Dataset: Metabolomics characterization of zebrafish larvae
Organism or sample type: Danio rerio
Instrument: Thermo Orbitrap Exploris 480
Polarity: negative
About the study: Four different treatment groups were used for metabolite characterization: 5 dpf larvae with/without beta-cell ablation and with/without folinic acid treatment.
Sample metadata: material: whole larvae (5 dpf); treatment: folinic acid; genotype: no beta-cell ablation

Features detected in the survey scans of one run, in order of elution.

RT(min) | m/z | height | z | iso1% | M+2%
7.21 | 352.997 | 1.7e5 | - | - | -
7.21 | 873.060 | 1.5e5 | 3 | 146 | -
7.21 | 243.062 | 1.4e5 | - | - | -
7.21 | 260.969 | 1.4e5 | - | - | -
7.21 | 351.102 | 1.1e5 | - | - | -
7.21 | 111.020 | 8.1e4 | - | - | -
7.22 | 345.079 | 3.4e5 | - | - | -
7.22 | 362.115 | 2.7e5 | - | - | -
7.22 | 392.673 | 2.6e5 | 2 | 36 | -
7.22 | 456.210 | 2.2e5 | - | - | -
7.22 | 359.156 | 2.1e5 | - | - | -
7.22 | 299.103 | 1.6e5 | - | - | -
7.22 | 429.087 | 1.1e5 | - | - | -
7.22 | 177.040 | 1.1e5 | - | - | -
7.22 | 379.111 | 1.0e5 | - | - | -
7.22 | 372.116 | 8.5e4 | - | - | -
7.22 | 555.136 | 5.8e4 | - | - | -
7.23 | 439.220 | 5.4e5 | 1 | 24 | -
7.23 | 701.153 | 4.6e5 | - | - | -
7.23 | 129.019 | 3.3e5 | - | - | -
7.23 | 448.590 | 3.2e5 | - | - | -
7.23 | 677.330 | 2.8e5 | - | - | -
7.23 | 316.035 | 2.7e5 | - | - | -
7.23 | 309.110 | 2.4e5 | - | - | -
7.23 | 448.089 | 1.8e5 | - | - | -
7.23 | 459.209 | 1.7e5 | - | - | -
7.23 | 349.070 | 1.6e5 | - | - | -
7.23 | 700.151 | 1.6e5 | - | - | -
7.23 | 271.108 | 1.5e5 | - | - | -
7.23 | 219.015 | 1.4e5 | - | - | -
7.23 | 399.046 | 1.4e5 | - | - | -
7.23 | 554.246 | 1.3e5 | - | - | -
7.23 | 163.025 | 1.3e5 | - | - | -
7.23 | 676.328 | 1.3e5 | - | - | -
7.23 | 387.595 | 1.3e5 | - | - | -
7.23 | 370.137 | 1.3e5 | - | - | -
7.23 | 278.052 | 1.2e5 | - | - | -
7.23 | 374.157 | 1.0e5 | - | - | -
7.23 | 471.210 | 9.7e4 | - | - | -
7.23 | 218.964 | 8.3e4 | - | - | -
7.23 | 173.093 | 8.1e4 | - | - | -
7.23 | 433.594 | 5.7e4 | - | - | -
7.25 | 223.046 | 5.7e5 | 1 | 8 | -
7.25 | 147.030 | 5.2e5 | - | - | -
7.25 | 308.099 | 4.9e5 | - | - | -
7.25 | 485.705 | 4.5e5 | 2 | 47 | -
7.25 | 283.022 | 3.9e5 | - | - | -
7.25 | 165.040 | 3.4e5 | - | - | -
7.25 | 476.091 | 3.2e5 | - | - | -
7.25 | 136.024 | 2.8e5 | - | - | -
7.25 | 549.230 | 2.7e5 | 2 | 38 | -
7.25 | 492.712 | 2.6e5 | 2 | 59 | -
7.25 | 345.051 | 2.5e5 | - | - | -
7.25 | 388.172 | 2.1e5 | - | - | -
7.25 | 301.119 | 1.9e5 | - | - | -
7.25 | 872.725 | 1.7e5 | - | - | -
7.25 | 272.161 | 1.7e5 | - | - | -
7.25 | 858.053 | 1.4e5 | 3 | 177 | -
7.25 | 297.015 | 1.4e5 | - | - | -
7.25 | 360.178 | 1.4e5 | - | - | -
7.25 | 844.050 | 1.3e5 | 3 | 152 | -
7.25 | 548.227 | 1.3e5 | - | - | -
7.25 | 287.020 | 1.2e5 | - | - | -
7.25 | 356.183 | 1.2e5 | - | - | -
7.25 | 419.702 | 1.2e5 | - | - | -
7.25 | 444.116 | 1.1e5 | - | - | -
7.25 | 359.068 | 1.0e5 | - | - | -
7.25 | 256.089 | 9.7e4 | - | - | -
7.25 | 316.151 | 9.6e4 | - | - | -
7.25 | 342.167 | 9.0e4 | - | - | -
7.25 | 249.059 | 8.8e4 | - | - | -
7.25 | 216.979 | 7.8e4 | - | - | -
7.25 | 111.009 | 6.5e4 | - | - | -
7.25 | 159.030 | 6.2e4 | - | - | -
7.25 | 544.263 | 6.0e4 | - | - | -
7.26 | 360.070 | 5.6e5 | - | - | -
7.26 | 393.129 | 5.0e5 | - | - | -
7.26 | 394.038 | 4.7e5 | - | - | -
7.26 | 376.064 | 4.1e5 | - | - | -
7.26 | 457.194 | 3.2e5 | 2 | 39 | -
7.26 | 625.119 | 3.2e5 | - | - | -
7.26 | 218.034 | 3.1e5 | - | - | -
7.26 | 475.130 | 2.8e5 | - | - | -
7.26 | 534.083 | 2.4e5 | - | - | -
7.26 | 325.055 | 2.0e5 | - | - | -
7.26 | 380.023 | 2.0e5 | - | - | -
7.26 | 381.108 | 1.9e5 | - | - | -
7.26 | 312.558 | 1.9e5 | - | - | -
7.26 | 115.040 | 1.6e5 | - | - | -
7.26 | 391.123 | 1.3e5 | - | - | -
7.26 | 411.577 | 1.2e5 | - | - | -
7.26 | 392.053 | 1.1e5 | - | - | -
7.26 | 176.949 | 1.1e5 | - | - | -
7.26 | 246.118 | 1.0e5 | - | - | -
7.26 | 117.019 | 1.0e5 | - | - | -
7.26 | 187.109 | 8.1e4 | - | - | -
7.26 | 464.202 | 8.0e4 | - | - | -
7.26 | 149.009 | 6.8e4 | - | - | -
7.27 | 363.020 | 4.4e5 | - | - | -
7.27 | 310.036 | 4.0e5 | - | - | -
7.27 | 347.013 | 3.7e5 | - | - | -
7.27 | 347.025 | 3.2e5 | - | - | -
7.27 | 249.978 | 3.1e5 | - | - | -
7.27 | 412.078 | 3.1e5 | - | - | -
7.27 | 382.038 | 2.5e5 | - | - | -
7.27 | 342.000 | 2.5e5 | - | - | -
7.27 | 567.140 | 2.5e5 | - | - | -
7.27 | 156.997 | 2.3e5 | - | - | -
7.27 | 331.947 | 2.2e5 | - | - | -
7.27 | 517.014 | 2.1e5 | - | - | -
7.27 | 182.013 | 2.1e5 | - | - | -
7.27 | 120.070 | 2.1e5 | - | - | -
7.27 | 412.112 | 2.1e5 | - | - | -
7.27 | 233.963 | 2.0e5 | - | - | -
7.27 | 404.976 | 1.8e5 | - | - | -
7.27 | 519.064 | 1.5e5 | - | - | -
7.27 | 231.968 | 1.4e5 | - | - | -
7.27 | 254.004 | 1.3e5 | - | - | -
7.27 | 308.038 | 1.3e5 | - | - | -
7.27 | 392.126 | 1.3e5 | - | - | -
7.27 | 311.989 | 1.2e5 | - | - | -
7.27 | 624.115 | 1.1e5 | - | - | -
7.27 | 298.024 | 1.1e5 | - | - | -
7.28 | 285.945 | 3.9e5 | - | - | -
7.28 | 174.005 | 2.8e5 | - | - | -
7.28 | 98.972 | 2.1e5 | - | - | -
7.28 | 168.991 | 1.8e5 | - | - | -
7.28 | 420.567 | 1.0e5 | - | - | -
7.28 | 178.945 | 8.9e4 | - | - | -
7.28 | 341.183 | 8.2e4 | - | - | -
7.28 | 485.069 | 7.5e4 | - | - | -
7.28 | 116.929 | 5.9e4 | - | - | -
7.29 | 507.061 | 6.0e5 | - | - | -
7.29 | 271.926 | 4.6e5 | - | - | -
7.29 | 259.076 | 4.5e5 | - | - | -
7.29 | 479.084 | 4.4e5 | - | - | -
7.29 | 377.166 | 4.1e5 | - | - | -
7.29 | 154.975 | 3.8e5 | - | - | -
7.29 | 327.984 | 3.1e5 | - | - | -
7.29 | 323.029 | 3.0e5 | - | - | -
7.29 | 297.086 | 3.0e5 | - | - | -
7.29 | 318.073 | 2.8e5 | - | - | -
7.29 | 352.064 | 2.6e5 | - | - | -
7.29 | 263.071 | 2.2e5 | - | - | -
7.29 | 373.173 | 1.8e5 | - | - | -
7.29 | 440.080 | 1.8e5 | - | - | -
7.29 | 244.130 | 1.6e5 | - | - | -
7.29 | 301.145 | 1.5e5 | - | - | -
7.29 | 412.040 | 1.3e5 | - | - | -
7.29 | 360.141 | 1.2e5 | - | - | -
7.29 | 295.093 | 1.2e5 | - | - | -
7.29 | 336.057 | 1.0e5 | - | - | -
7.29 | 211.039 | 9.8e4 | - | - | -
7.29 | 425.046 | 9.3e4 | - | - | -
7.29 | 262.057 | 8.7e4 | - | - | -
7.29 | 91.004 | 8.7e4 | - | - | -
7.29 | 243.099 | 8.6e4 | - | - | -
7.29 | 237.008 | 8.1e4 | - | - | -
7.29 | 305.019 | 6.9e4 | - | - | -
7.30 | 358.084 | 3.7e5 | - | - | -
7.30 | 325.068 | 2.5e5 | - | - | -
7.30 | 347.039 | 1.8e5 | - | - | -
7.30 | 176.942 | 1.3e5 | - | - | -
7.30 | 147.959 | 1.2e5 | - | - | -
7.31 | 285.113 | 6.1e5 | - | - | -
7.31 | 493.070 | 5.8e5 | - | - | -
7.31 | 432.030 | 5.6e5 | - | - | -
7.31 | 324.094 | 2.6e5 | - | - | -
7.31 | 320.093 | 2.2e5 | - | - | -
7.31 | 481.013 | 2.0e5 | - | - | -
7.31 | 268.974 | 2.0e5 | - | - | -
7.31 | 490.094 | 1.7e5 | - | - | -
7.31 | 209.030 | 1.7e5 | - | - | -
7.31 | 114.933 | 1.1e5 | - | - | -
7.32 | 140.987 | 5.1e5 | - | - | -
7.32 | 96.965 | 4.8e5 | - | - | -
7.32 | 367.955 | 4.8e5 | - | - | -
7.32 | 285.069 | 4.5e5 | - | - | -
7.32 | 193.035 | 4.4e5 | - | - | -
7.32 | 491.055 | 3.3e5 | - | - | -
7.32 | 119.035 | 3.3e5 | - | - | -
7.32 | 382.139 | 2.6e5 | - | - | -
7.32 | 357.082 | 2.5e5 | - | - | -
7.32 | 254.959 | 2.4e5 | - | - | -
7.32 | 316.091 | 2.4e5 | - | - | -
7.32 | 267.962 | 2.0e5 | - | - | -
7.32 | 508.104 | 1.7e5 | - | - | -
7.32 | 233.025 | 1.4e5 | - | - | -
7.32 | 254.950 | 1.2e5 | - | - | -
7.34 | 285.973 | 5.4e5 | - | - | -
7.34 | 154.064 | 4.7e5 | - | - | -
7.34 | 326.989 | 4.1e5 | - | - | -
7.34 | 332.006 | 4.1e5 | - | - | -
7.34 | 133.046 | 3.5e5 | - | - | -
7.34 | 147.043 | 3.3e5 | - | - | -
7.34 | 628.113 | 3.1e5 | - | - | -
7.34 | 363.096 | 3.1e5 | - | - | -
7.34 | 529.134 | 2.9e5 | - | - | -
7.34 | 267.953 | 2.9e5 | - | - | -
7.34 | 238.964 | 2.8e5 | - | - | -
